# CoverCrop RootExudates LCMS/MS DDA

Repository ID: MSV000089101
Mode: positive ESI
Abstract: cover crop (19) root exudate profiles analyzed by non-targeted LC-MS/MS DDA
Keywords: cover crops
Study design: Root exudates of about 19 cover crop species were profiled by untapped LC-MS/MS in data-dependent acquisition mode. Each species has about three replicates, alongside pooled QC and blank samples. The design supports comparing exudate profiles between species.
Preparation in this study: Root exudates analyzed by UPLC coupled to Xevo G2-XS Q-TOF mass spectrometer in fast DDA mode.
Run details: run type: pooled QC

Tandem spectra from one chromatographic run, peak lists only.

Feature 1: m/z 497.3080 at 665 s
88.0480 23
99.0819 14
107.9657 15
111.0864 13
172.0091 19
174.9558 14
182.1557 28
189.1703 15
197.1211 22
223.1152 19
229.0147 14
233.9139 12
235.1578 15
256.2727 14
282.1852 37
287.9806 28
303.2369 23
316.0197 17
330.1512 14
355.1700 20
414.9742 14
416.2172 100
432.7590 19
437.1573 12
438.8430 17
456.1925 20
457.2128 40
457.2375 15
463.2552 17
467.3369 12
473.7401 12

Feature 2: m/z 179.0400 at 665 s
51.9443 4
77.0266 5
77.0356 12
77.0398 22
89.0370 4
89.0436 13
90.0444 43
90.0509 18
92.0585 5
102.0465 4
103.0546 34
105.0668 9
105.0753 7
106.0745 4
109.0622 4
118.0370 19
118.0436 79
119.0387 4
133.0670 100
134.0694 11
135.0133 5
135.1013 4
136.0184 4
152.0676 15
161.0560 11
177.0506 9

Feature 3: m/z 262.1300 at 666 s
85.0299 15
96.0451 16
97.0255 15
109.0643 16
118.0919 15
121.1070 41
129.0749 16
131.0798 15
140.0596 15
142.0127 14
144.0752 33
156.0717 33
156.0876 13
160.1179 21
161.1162 17
175.0651 13
178.0592 13
178.1266 13
190.0694 13
205.1002 32
219.0913 15
219.9730 16
220.1157 13
244.1553 16
247.1010 16
247.1370 100
247.8596 16
248.0621 18

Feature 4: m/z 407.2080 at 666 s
70.0710 5
71.0859 7
127.0029 6
168.1729 7
180.9044 8
185.0453 7
186.0842 6
198.9724 7
208.0654 6
217.1631 7
221.1327 5
233.1306 5
234.2069 8
245.1602 6
254.1566 7
281.1629 5
308.1308 16
320.2270 100
321.2123 6
321.2380 11
325.1608 7
326.2199 6
336.3249 6
338.2395 13
347.2852 6
361.0752 10
363.1795 8
366.2135 7
366.2370 18
367.1701 6
367.2158 40
367.2435 10
367.2695 14
370.1726 8
379.2786 8
380.2942 11

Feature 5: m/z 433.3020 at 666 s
71.0862 17
105.0655 14
134.0398 18
135.1195 13
137.0579 15
145.1014 16
148.0798 13
161.0894 13
193.0526 15
219.1487 18
260.0089 16
288.2055 15
334.3571 15
351.2570 63
352.2607 38
374.3281 13
386.3051 24
392.2012 27
392.2494 30
392.2725 66
392.7776 14
393.1392 15
393.2102 13
393.2268 100
393.2517 51
393.3183 13

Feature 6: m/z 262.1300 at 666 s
69.0717 49
112.1120 35
129.0693 33
130.0748 15
130.9674 17
133.0993 15
138.9217 19
151.0418 19
156.0859 21
161.1188 52
161.1375 24
164.0389 15
166.0511 21
171.1179 20
172.0606 17
179.8816 21
191.1296 15
194.0879 17
203.1865 22
207.1354 21
220.1398 32
233.1130 30
233.1308 41
235.1290 18
244.1520 16
247.1027 21
247.1128 15
247.1346 100
247.1440 23
248.0819 32
250.1570 29
257.1718 24

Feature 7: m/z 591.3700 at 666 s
526.8821 100

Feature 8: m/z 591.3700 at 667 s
157.1078 100
504.3326 61
547.3911 60

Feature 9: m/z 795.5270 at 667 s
117.0946 5
253.1530 6
277.1883 5
298.1777 6
353.2332 5
355.1864 6
357.0193 5
401.2105 5
427.2975 5
453.2563 5
549.2852 7
611.9998 6
626.4728 9
670.7488 5
673.9426 6
675.4705 5
686.3643 5
697.5339 5
699.2100 6
723.0412 5
737.5001 6
751.3541 9
755.1337 5
755.4726 5
759.4056 6
760.5820 7
764.2165 5
768.0010 7
773.1506 6
791.4208 5
795.5178 100

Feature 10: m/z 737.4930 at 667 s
132.0784 4
179.1787 2
198.0975 2
212.2087 2
245.1789 1
255.1328 1
257.2538 1
283.2676 1
289.0972 1
315.1867 1
322.3464 1
330.2176 1
367.1341 3
430.1990 3
434.2845 1
444.9130 4
460.1339 1
496.3260 3
496.8264 1
503.1190 1
513.3205 1
545.8087 1
564.3861 1
580.1037 2
591.1332 2
593.1635 2
597.2629 2
599.9560 2
604.9974 1
693.2938 1
697.0233 2
706.2734 1
706.4690 2
709.4611 3
723.3880 1
737.5038 100

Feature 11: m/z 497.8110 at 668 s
90.9785 18
114.0542 23
137.0788 18
194.0834 24
205.0807 19
208.1263 24
215.1376 28
226.1228 39
229.0108 21
245.1935 20
253.0032 22
261.9551 32
282.1783 19
282.1884 19
315.2702 20
330.1623 24
331.1475 18
359.1951 32
366.1991 18
369.1450 20
376.2957 29
397.2634 36
415.9590 23
416.2155 100
417.2312 39
424.2747 21
430.1473 27
431.2951 19
437.3007 22
438.1303 22
463.3405 21
480.3301 36

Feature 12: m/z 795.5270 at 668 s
207.0421 57
217.0404 36
301.1283 45
399.1898 40
427.2386 45
465.3405 34
470.2584 34
512.2308 62
519.3339 38
523.2571 36
572.2473 38
575.2733 36
590.0401 68
591.1999 96
599.1907 51
608.0491 47
624.4987 100
651.3211 36
664.5153 55
685.6396 42
724.8467 34
745.3718 75
755.0331 38
755.9999 40
760.3286 40
764.4973 36
778.3057 40
780.2272 34
792.6086 34

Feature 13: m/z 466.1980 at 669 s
103.0352 4
103.0769 6
112.8987 4
121.0960 4
121.1086 20
123.0898 14
156.1806 7
164.1441 5
210.0800 4
223.0985 5
224.9483 55
225.9522 10
246.0959 10
254.0913 6
258.1604 7
271.1144 4
322.1315 5
329.1801 4
339.2165 5
345.7670 4
347.2741 6
366.9297 4
384.0157 4
384.3580 5
384.3854 4
385.1802 100
397.3100 6
402.1908 5
406.2334 9
409.2732 8
422.2304 67
422.2546 11
423.2391 41
425.2003 4
430.9128 4
455.3525 6

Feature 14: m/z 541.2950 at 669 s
85.1032 8
131.0710 10
158.0882 10
209.0805 19
287.9857 15
303.0998 19
309.1338 28
313.2849 10
321.0477 9
334.0923 11
350.2449 12
357.7658 9
359.0364 10
363.3311 10
373.1296 15
374.0172 19
374.1229 11
375.0209 9
386.1838 8
394.1622 10
398.3292 8
415.2124 12
416.2112 17
444.1255 11
458.3030 17
467.3023 100
467.3219 98
467.7950 15
467.8143 59
468.2977 19
468.3275 17
476.2239 15
484.2217 15
490.3288 18
501.2604 33
524.4669 10

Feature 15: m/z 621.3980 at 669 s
95.0867 9
131.1012 8
191.1631 10
237.1138 8
239.2165 9
264.9174 9
279.1060 10
279.2138 11
298.2135 10
341.1750 9
341.2392 8
388.2075 11
393.2197 8
395.0979 14
395.2047 17
426.1382 8
496.3296 10
520.2157 12
528.2966 10
531.4353 9
534.1154 12
540.9484 8
543.1435 10
581.2668 11
581.3613 17
586.5162 13
599.3782 18
600.1936 15
603.1640 10
621.3972 100

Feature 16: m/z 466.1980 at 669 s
80.9471 4
100.1103 4
131.0864 4
162.9947 5
189.0764 4
212.2498 5
224.9421 16
226.0695 4
230.0181 4
241.0498 5
268.2920 4
273.0741 4
280.1974 4
301.1631 9
308.2512 4
343.0863 4
348.2862 4
385.1816 100
385.8549 4
388.9611 5
391.2923 7
399.2954 4
422.0771 6
422.2246 44
422.2437 27
423.2050 4
423.2234 15
423.2406 10
424.2137 4
425.1701 4
425.2046 5
425.2888 12
426.2281 8
427.1729 4
428.3215 6
431.3567 4

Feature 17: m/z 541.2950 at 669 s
123.9389 6
124.0531 7
131.0747 4
182.0372 4
196.1365 7
214.1505 5
223.1105 16
229.1735 5
247.0582 4
260.1310 4
263.1692 5
287.9788 5
306.1722 5
313.1704 4
316.0187 9
343.1348 5
350.2385 5
371.2480 5
373.1252 23
393.2386 6
403.2916 5
409.7597 5
417.2251 5
418.7281 5
441.8016 6
460.2141 13
460.9479 5
467.3118 100
467.8023 38
467.8181 16
468.3120 15
480.3058 5
500.3636 8
501.3548 7
523.4184 5
525.4003 5

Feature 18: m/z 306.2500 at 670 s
81.0742 100
112.0754 26
119.0840 18
120.0824 16
120.0902 14
121.1020 14
123.1195 16
129.0482 16
135.1200 15
141.0623 30
145.0344 18
154.1247 18
163.1505 19
166.1279 16
168.1381 16
176.0626 17
179.0872 17
185.0724 20
206.1929 23
207.0995 16
219.1323 18
221.1050 16
226.1319 21
233.0968 21
234.1275 20
247.1877 17
248.1958 26
249.1481 15
250.2297 15
260.2556 19
266.1586 15
275.0994 27
289.1336 16
290.0118 17
290.2656 39
304.2626 28

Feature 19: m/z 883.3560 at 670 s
201.1495 2
349.9844 2
427.1883 2
436.2636 2
444.3535 2
455.3785 2
479.3276 2
504.2028 2
538.2173 2
554.8585 2
567.0299 2
590.4083 3
607.1978 2
625.2275 2
648.1896 3
659.6934 4
673.8347 2
699.2466 2
711.7841 2
725.3738 2
732.5610 3
753.4872 2
754.2927 2
755.3247 2
797.2966 2
798.3099 2
815.5378 5
865.7500 2
883.3619 100

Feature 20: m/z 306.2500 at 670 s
91.0574 40
95.0825 40
97.1086 57
100.0013 42
113.0855 77
121.0635 45
122.1044 49
123.1160 53
137.0579 38
146.0680 42
177.0704 72
181.1043 75
191.0882 43
191.1768 51
195.1140 51
195.9322 38
199.1471 57
201.1704 66
202.0754 38
209.1213 62
209.1309 45
221.0502 64
224.1363 38
236.1774 38
247.2259 45
248.2065 58
249.1494 43
250.9872 81
251.1565 100
265.1021 40
271.1090 47
272.9697 57
279.0825 45
288.2599 85
291.1302 55
291.1468 77

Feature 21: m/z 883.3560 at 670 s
117.0908 6
248.0137 6
262.9575 6
385.1779 5
479.8215 17
533.6068 6
562.3298 5
563.3671 5
571.8502 5
592.1231 6
610.3563 5
665.3409 5
711.2875 6
734.3765 5
735.8588 6
742.5320 15
754.8267 10
756.5661 5
758.9301 5
764.4803 7
797.8126 11
798.4170 9
816.9031 14
840.2887 6
840.3141 6
843.4037 5
860.4338 7
875.4240 9
881.5871 6
883.3497 100

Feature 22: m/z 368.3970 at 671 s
81.0648 40
95.0077 40
95.0885 37
99.0635 33
109.0030 43
123.1202 37
125.1293 31
150.0612 66
159.9168 51
171.0972 29
173.1025 37
187.1542 36
200.0157 34
200.1556 100
209.9971 49
220.1723 34
241.1060 36
249.1527 31
265.9818 40
266.1554 36
277.1966 57
281.0499 33
287.1536 39
291.1947 31
292.1318 34
295.1620 30
311.2166 31
315.3055 30
323.0864 39
324.3246 33
327.2661 44
328.2918 80
336.0880 31
340.1718 30
350.2617 36
368.3980 72

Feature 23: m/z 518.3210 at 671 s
149.1302 19
167.0416 18
189.1135 16
198.0223 30
241.1382 21
268.9772 14
281.0532 14
300.1814 20
313.0500 43
323.1514 18
338.1186 18
352.3648 17
355.0963 18
367.1689 16
373.2402 18
391.2097 15
395.1290 42
396.1407 26
397.1270 39
397.1437 22
401.9948 21
402.1441 21
419.3206 18
422.4422 22
438.1289 18
440.6846 100
460.3432 43
486.4583 15
508.4782 14

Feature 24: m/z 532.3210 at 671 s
93.0258 8
120.0099 5
137.1331 7
181.9746 9
277.1775 5
287.0924 6
293.1770 5
332.0857 7
365.1420 8
369.3126 7
381.0624 6
385.2929 36
385.3031 12
409.2714 9
433.2832 6
439.7830 6
447.2378 6
492.2246 12
496.3258 49
496.8373 14
497.3215 6
514.2379 10
514.2706 7
532.3248 100

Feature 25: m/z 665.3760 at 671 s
101.0946 12
107.0453 12
350.0000 20
367.2057 12
385.1628 12
386.9106 12
387.1575 12
411.1838 13
415.1615 14
429.1223 12
439.1624 14
445.1896 13
477.4264 23
491.5662 13
492.1574 16
494.7840 16
501.2319 17
507.3275 12
510.0003 15
517.3331 12
517.3741 100
518.3736 32
518.3868 19
522.7509 12
538.2977 13
601.3300 12
605.4045 16
608.2042 19
609.4149 12
619.2546 13
620.1060 13
625.8647 14
632.8732 14
643.8956 46

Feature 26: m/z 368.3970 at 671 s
105.0655 30
107.0905 47
109.0252 31
137.0565 51
161.1389 27
165.0931 26
181.1074 26
187.0763 30
189.0787 30
191.1447 45
193.0842 66
200.0904 24
201.0689 24
201.1617 25
205.1188 24
212.1786 40
219.2591 27
222.0790 26
222.9672 57
225.0715 28
229.1903 26
235.1268 48
247.1535 25
256.2029 45
271.2121 24
277.1776 41
281.1474 100
283.1471 33
311.2463 37
319.1127 57
319.2426 52
324.3398 25
327.2188 28
327.3138 41
328.2575 94
350.1690 28

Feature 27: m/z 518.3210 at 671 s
100.1175 29
117.0896 47
119.9494 29
152.9272 48
204.0476 37
220.1230 30
233.1238 37
243.0402 29
249.2011 36
260.1139 29
272.0004 29
296.1184 28
306.7122 27
307.2415 27
334.2916 44
361.2754 58
376.6765 56
395.1170 38
395.1440 48
397.1372 98
401.3102 38
453.9613 51
456.3130 47
463.3010 52
473.1809 30
478.0528 29
478.3540 100
481.3859 30
500.3746 40
501.3733 33
502.2946 35

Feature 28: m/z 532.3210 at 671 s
159.1319 9
207.0703 10
209.1566 17
247.1441 16
255.1085 12
266.1500 14
283.1779 11
287.1390 11
305.8704 11
336.1288 12
385.2909 100
446.0880 9
451.9786 11
453.3897 24
477.0799 10
477.2513 11
484.2159 23
491.2692 15
491.3662 20
492.2574 12
496.3496 75
496.4118 10
496.8052 23
496.8372 41
497.3278 27
514.1759 15
530.0742 11

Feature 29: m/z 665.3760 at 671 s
89.0641 2
132.0741 1
151.0700 1
213.1881 2
221.1356 1
226.1045 1
243.0736 1
335.0492 1
341.8406 1
379.1010 2
379.7087 1
385.1804 2
388.2492 1
404.9638 2
409.2704 2
413.2242 1
428.2311 2
431.0659 1
449.7531 2
453.1174 5
453.1422 4
487.1266 1
517.3622 5
517.3837 6
538.3218 2
543.2198 2
564.9561 2
605.3434 3
607.2965 2
608.8591 1
625.2292 2
625.3182 1
647.3251 2
648.3872 2
665.3854 100

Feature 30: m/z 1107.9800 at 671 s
281.1039 49
542.0776 45
644.2864 51
659.9597 43
707.7933 40
711.1684 55
766.6261 40
804.1456 43
814.9016 100
884.3326 49
910.4201 57
925.9867 42
936.4212 64
942.8846 49
975.9560 40
994.0175 47
1012.8972 53
1019.8395 57
1045.8827 47
1064.4662 74
1071.0366 98

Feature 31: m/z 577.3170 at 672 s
90.9694 7
116.0853 13
194.0765 7
234.8944 7
249.1727 8
268.2484 8
281.2098 6
291.2815 8
333.1394 6
371.2970 14
385.1811 18
386.3354 6
389.2383 6
396.1711 7
410.9574 9
413.2241 6
425.9170 16
429.3215 100
430.3183 53
439.1916 8
451.2806 9
457.7780 6
463.4522 7
464.3274 6
519.4125 6
520.3920 6
523.5253 6
537.1901 22
537.3289 7
559.3169 16
559.4145 8
560.4599 6

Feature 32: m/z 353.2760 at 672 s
81.0677 30
81.0722 29
95.0845 20
95.0905 22
109.0975 19
111.1183 21
111.1252 18
119.0830 34
123.1167 31
136.8806 22
163.1458 30
171.1221 27
177.0917 19
181.0981 20
184.1154 18
196.9760 21
229.1662 36
238.1846 31
251.1732 19
254.7180 53
265.1830 29
272.0889 26
280.1295 30
293.1285 29
294.1439 24
296.1327 22
307.1598 31
311.2377 29
313.2566 67
318.2284 50
322.1755 22
336.1899 100
336.2481 19
336.3249 19
337.1577 19
337.1907 36

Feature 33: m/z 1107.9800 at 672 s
333.8904 47
553.5770 33
560.2957 32
625.2423 58
649.0291 45
751.4700 30
762.8326 59
787.4615 30
798.3017 42
848.7532 38
907.9955 97
927.8954 32
938.0582 41
938.2466 48
969.3989 34
979.4039 45
981.5474 52
989.5169 62
1055.3768 100
1071.8566 30
1073.8337 34

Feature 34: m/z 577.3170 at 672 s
55.0534 6
96.0772 5
112.1122 6
131.0478 5
165.0896 6
173.1181 5
204.1411 6
219.0216 6
267.2159 6
273.2597 5
281.1172 5
301.0721 9
301.1936 5
368.3537 5
383.6816 7
385.1021 17
397.7401 5
416.2072 6
429.3166 100
429.3380 32
430.3225 27
430.3365 6
434.3050 6
452.2492 5
463.2626 5
471.2255 7
477.7504 7
496.0949 7
532.9282 5
537.3122 6
542.3357 6
568.1053 5

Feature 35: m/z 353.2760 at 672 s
67.0562 22
69.0689 37
79.0547 35
95.0870 73
107.0836 22
121.1054 66
127.0980 23
133.1084 27
136.0619 24
157.1134 34
170.1129 24
198.0531 24
201.1225 23
209.1446 33
213.0720 36
223.0943 39
237.1636 43
238.0845 30
249.1400 35
251.1830 32
254.8662 38
265.1082 23
265.1159 57
279.1103 25
293.1343 67
293.1477 67
294.1485 36
296.0840 29
306.1457 27
312.3031 77
313.2519 23
321.1654 67
336.1855 57
336.2019 100
337.1919 43
353.2717 57

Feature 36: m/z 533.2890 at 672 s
82.0798 6
131.0724 6
159.0789 6
168.0610 9
236.2112 6
241.2140 6
275.1324 6
326.1678 8
363.2543 5
382.9290 7
385.2915 100
385.3136 14
386.2944 30
395.8654 6
405.2029 7
415.2423 7
451.0821 8
460.3155 6
468.2079 7
475.3152 10
482.7977 7
483.2809 9
492.2469 13
492.2871 9
493.2415 6
493.3164 10
493.3346 21
496.8210 6
496.8377 24
503.2936 6
511.7841 6

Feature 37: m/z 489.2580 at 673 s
96.9212 6
107.9670 7
137.0238 6
158.9645 7
210.9677 6
224.9420 6
227.1486 7
230.0248 9
236.2037 12
241.0681 7
241.2182 6
243.0277 9
299.1591 9
301.2091 15
319.9960 6
337.2700 6
341.2670 100
342.2669 17
342.2819 26
365.0897 6
378.2839 7
388.4185 7
389.2088 19
407.2114 9
422.2299 12
429.3365 9
449.1574 6
452.3819 6
461.3333 7
480.7619 6

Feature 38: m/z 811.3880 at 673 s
116.0784 2
196.1360 2
227.2055 5
242.0801 1
288.2140 1
430.5144 2
441.2078 1
520.9958 1
541.1902 2
586.2606 1
626.2735 1
632.8736 2
638.1311 2
646.9692 2
659.8653 1
660.5751 1
682.2685 1
697.2336 2
704.2140 1
707.2742 1
708.0530 2
727.4469 3
735.2957 4
749.5225 1
771.4694 2
783.4775 1
794.4006 2
794.8289 2
796.2083 1
803.8645 1
811.3884 100

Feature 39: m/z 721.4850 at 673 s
207.0779 56
247.1938 44
282.1479 44
406.9706 44
444.2841 44
465.1596 47
492.9606 49
493.2008 44
497.1700 60
507.3241 47
527.3616 47
558.2897 100
559.2003 49
566.3073 51
582.4635 56
583.2704 49
623.3679 69
629.5016 51
634.9398 44
642.3893 91
645.8156 56
665.3213 51
669.4006 44
670.3911 58
678.4890 56
681.3040 53
683.6354 47
694.3821 44
697.8101 58
704.6205 44

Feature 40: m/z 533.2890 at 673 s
98.9865 4
163.1242 6
165.1341 4
175.1530 3
301.1599 4
346.2552 5
374.2695 4
385.2974 100
386.2805 5
386.2982 19
408.2772 4
410.9775 4
413.2976 4
429.2611 8
444.4225 5
452.8973 7
459.3295 4
474.2018 4
492.2401 7
493.2205 4
493.2689 4
496.8232 9
497.3338 14
497.8232 3
497.8478 5
